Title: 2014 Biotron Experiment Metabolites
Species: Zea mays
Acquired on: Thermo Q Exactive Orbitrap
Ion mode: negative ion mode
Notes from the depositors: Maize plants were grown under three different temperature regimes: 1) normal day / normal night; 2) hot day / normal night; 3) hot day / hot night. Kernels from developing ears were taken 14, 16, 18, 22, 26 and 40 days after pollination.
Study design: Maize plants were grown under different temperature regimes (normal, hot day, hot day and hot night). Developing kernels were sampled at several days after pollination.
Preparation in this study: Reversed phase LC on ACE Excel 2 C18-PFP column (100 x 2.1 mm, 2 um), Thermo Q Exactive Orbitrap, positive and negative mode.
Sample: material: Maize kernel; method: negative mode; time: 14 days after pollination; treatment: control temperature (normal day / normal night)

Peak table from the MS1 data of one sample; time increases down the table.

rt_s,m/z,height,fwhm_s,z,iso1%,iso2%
122,448.992,3.0e5,18,1,16,-
122,125.024,1.2e5,4,-,-,-
122,239.018,8.6e4,13,-,-,-
122,663.000,7.6e4,7,-,-,-
122,538.987,6.8e4,4,-,-,-
122,468.951,6.3e4,4,-,-,-
122,827.027,6.1e4,4,-,-,-
122,424.967,5.6e4,5,-,-,-
123,304.000,1.1e5,20,-,-,-
123,524.988,1.1e5,14,-,-,-
123,408.956,8.2e4,4,-,-,-
123,849.010,8.0e4,4,-,-,-
123,510.989,5.2e4,6,-,-,-
123,280.916,4.5e4,2,-,-,-
123,576.060,1.1e5,10,1,16,-
123,324.931,7.0e4,9,-,-,-
123,190.951,2.8e5,3,-,-,-
123,190.744,1.7e5,5,-,-,-
123,318.962,9.0e4,20,-,-,-
123,289.936,7.4e4,8,-,-,-
123,169.011,5.2e4,3,-,-,-
124,191.294,2.5e5,7,-,-,-
124,127.003,6.2e4,3,-,-,-
124,112.040,4.8e4,3,-,-,-
124,443.978,4.6e4,6,-,-,-
124,191.087,2.2e5,3,-,-,-
124,85.029,1.2e5,2,-,-,-
124,334.934,6.4e4,7,-,-,-
124,232.988,5.8e4,9,-,-,-
124,480.929,5.6e4,3,-,-,-
124,170.961,4.7e4,2,-,-,-
124,432.929,4.2e4,2,-,-,-
125,326.947,7.8e4,5,-,-,-
125,320.934,8.2e4,16,-,-,-
125,380.914,5.1e4,13,-,-,-
125,296.963,5.0e4,7,-,-,-
125,296.954,1.0e5,14,-,-,-
125,450.968,6.9e4,3,-,-,-
125,146.046,5.9e4,15,-,-,-
126,348.977,2.6e5,28,-,-,-
126,342.959,2.3e5,27,-,-,-
126,310.978,2.3e5,23,-,-,-
126,364.941,1.2e5,14,1,9,-
126,85.029,7.7e4,1,-,-,-
126,464.957,5.1e4,3,-,-,-
126,470.973,4.8e4,4,-,-,-
126,158.993,3.1e5,9,1,9,-
126,125.024,1.0e5,11,-,-,-
126,281.992,1.3e5,13,-,-,-
126,414.974,1.0e5,7,-,-,-
126,127.004,5.7e4,6,-,-,-
127,324.978,2.3e5,21,-,-,-
127,384.032,7.5e4,8,-,-,-
127,203.019,5.3e4,12,-,-,-
127,375.018,1.8e5,7,1,14,-
127,350.994,7.8e4,9,-,-,-
127,142.998,6.4e4,4,-,-,-
127,115.015,5.1e4,252,-,-,-
128,329.012,2.2e5,9,-,-,-
128,112.040,4.4e4,16,-,-,-
128,101.024,2.8e5,31,-,-,-
128,332.960,1.1e5,16,-,-,-
128,171.941,5.1e4,11,-,-,-
129,270.960,9.8e4,15,-,-,-
129,191.088,9.0e4,2,-,-,-
129,127.015,1.3e5,335,-,-,-
129,183.994,5.5e4,9,-,-,-
129,103.003,4.4e4,11,-,-,-
129,212.980,4.4e4,9,-,-,-
129,137.036,1.4e5,8,-,-,-
129,127.040,6.5e4,11,-,-,-
129,121.029,4.7e4,15,-,-,-
130,233.030,1.5e5,8,1,11,-
130,272.986,9.0e4,10,-,-,-
130,139.004,7.4e4,71,-,-,-
130,231.014,6.7e4,5,-,-,-
130,204.973,6.5e4,8,-,-,-
130,71.013,2.3e5,10,-,-,-
131,252.996,7.5e4,5,-,-,-
131,418.982,4.8e4,7,-,-,-
131,198.894,4.7e4,3,-,-,-
131,250.978,1.9e5,8,-,-,-
131,162.012,1.4e5,9,-,-,-
131,244.961,1.3e5,9,-,-,-
131,370.957,8.2e4,14,-,-,-
131,272.961,7.3e4,7,-,-,-
131,96.960,4.0e5,24,-,-,-
131,234.962,5.2e4,7,-,-,-
132,172.962,7.8e4,8,-,-,-
132,142.998,6.0e4,5,-,-,-
132,117.008,5.6e4,3,-,-,-
132,226.981,4.9e4,9,-,-,-
132,158.978,1.1e5,13,-,-,-
132,135.031,6.7e4,7,-,-,-
132,312.950,6.0e4,5,-,-,-
132,189.889,6.6e4,11,-,-,-
132,128.960,5.5e4,11,-,-,-
133,75.008,2.3e5,22,-,-,-
133,178.977,9.4e4,14,-,-,-
133,104.954,7.4e4,12,-,-,-
133,334.911,5.4e4,10,-,-,-
133,146.961,1.4e5,14,-,-,-
133,164.947,1.3e5,13,-,-,-
133,231.931,5.5e4,14,-,-,-
133,144.942,4.9e4,12,-,-,-
133,206.972,4.2e4,12,-,-,-
134,204.956,5.4e4,12,-,-,-
134,199.936,5.3e4,14,-,-,-
134,198.917,4.6e4,12,-,-,-
134,310.931,1.6e5,11,-,-,-
134,232.944,1.0e5,10,-,-,-
134,197.940,9.1e4,13,-,-,-
134,240.928,8.6e4,9,-,-,-
134,178.957,8.2e4,10,-,-,-
134,320.886,4.5e4,10,-,-,-
134,146.939,3.6e5,14,-,-,-
134,102.956,1.8e5,12,-,-,-
134,254.926,5.3e4,7,-,-,-
135,164.957,4.1e5,13,-,-,-
135,248.960,3.3e5,10,-,-,-
135,218.946,1.3e5,13,-,-,-
135,215.033,9.0e4,6,-,-,-
135,224.963,8.4e4,11,-,-,-
135,326.903,6.2e4,10,-,-,-
135,226.927,6.0e4,11,-,-,-
135,146.947,4.9e4,9,-,-,-
135,205.035,1.3e5,12,-,-,-
135,164.927,1.2e5,10,-,-,-
135,316.948,1.2e5,8,-,-,-
135,246.945,9.6e4,8,-,-,-
135,126.979,9.2e4,12,-,-,-
135,196.941,7.9e4,15,-,-,-
135,196.920,7.2e4,16,-,-,-
135,172.940,4.7e4,13,-,-,-
135,266.924,4.7e4,12,-,-,-
135,455.101,7.5e4,12,1,21,-
136,152.978,2.5e5,14,-,-,-
136,258.916,1.2e5,11,-,-,-
136,230.956,6.4e4,10,-,-,-
136,178.949,6.1e4,11,-,-,-
136,304.914,6.0e4,11,-,-,-
136,378.918,5.9e4,9,-,-,-
136,84.990,9.6e4,12,-,-,-
136,201.038,9.6e4,5,-,-,-
136,186.930,6.1e4,10,-,-,-
136,134.054,4.3e4,8,-,-,-
136,248.918,5.8e4,11,-,-,-
136,215.054,4.6e4,4,-,-,-
137,99.008,2.3e5,14,-,-,-
137,276.017,4.3e4,8,-,-,-
137,147.066,2.8e5,11,-,-,-
137,255.012,8.4e4,5,-,-,-
137,295.103,6.2e4,16,-,-,-
137,170.921,4.5e4,9,-,-,-
138,116.986,7.0e4,2,-,-,-
138,150.963,4.5e4,9,-,-,-
138,117.052,1.0e5,2,-,-,-
138,188.056,7.7e4,13,-,-,-
138,259.021,4.3e4,9,-,-,-
138,393.532,6.2e4,9,2,34,-
139,193.035,6.4e4,116,-,-,-
139,368.976,1.1e5,14,-,-,-
139,88.997,5.6e4,6,-,-,-
139,354.013,4.9e4,8,-,-,-
139,88.978,4.4e4,18,-,-,-
140,374.992,1.9e5,13,1,15,-
140,92.007,1.7e5,242,-,-,-
140,116.993,8.1e4,2,-,-,-
140,353.010,4.0e5,12,-,-,-
140,117.046,9.3e4,4,-,-,-
140,346.992,9.3e4,8,-,-,-
140,273.059,7.9e4,7,-,-,-
140,260.934,7.6e4,13,-,-,-
140,320.001,4.4e4,5,-,-,-
141,110.970,4.6e5,16,-,-,-
141,184.994,4.8e4,4,-,-,-
141,240.910,4.6e4,13,-,-,-
141,384.947,4.2e4,3,-,-,-
141,117.052,2.0e5,3,-,-,-
141,178.994,1.1e5,14,-,-,-
141,390.986,7.7e4,10,-,-,-
141,282.916,5.6e4,14,-,-,-
141,268.942,4.5e4,4,-,-,-
141,147.030,2.3e5,11,-,-,-
141,116.992,1.1e5,3,-,-,-
141,112.004,6.3e4,133,-,-,-
141,127.003,5.5e4,6,-,-,-
142,340.973,1.1e5,14,-,-,-
142,356.938,5.3e4,3,-,-,-
142,139.001,4.7e5,13,-,-,-
142,117.006,4.6e5,1,-,-,-
142,288.965,2.9e5,9,-,-,-
142,296.973,1.4e5,8,-,-,-
142,259.032,1.3e5,9,-,-,-
142,290.967,8.1e4,13,-,-,-
142,74.032,6.8e4,9,-,-,-
142,527.969,5.2e4,43,-,-,-
142,295.978,5.1e4,8,-,-,-
142,384.970,6.4e4,10,-,-,-
143,459.136,1.6e5,12,-,-,-
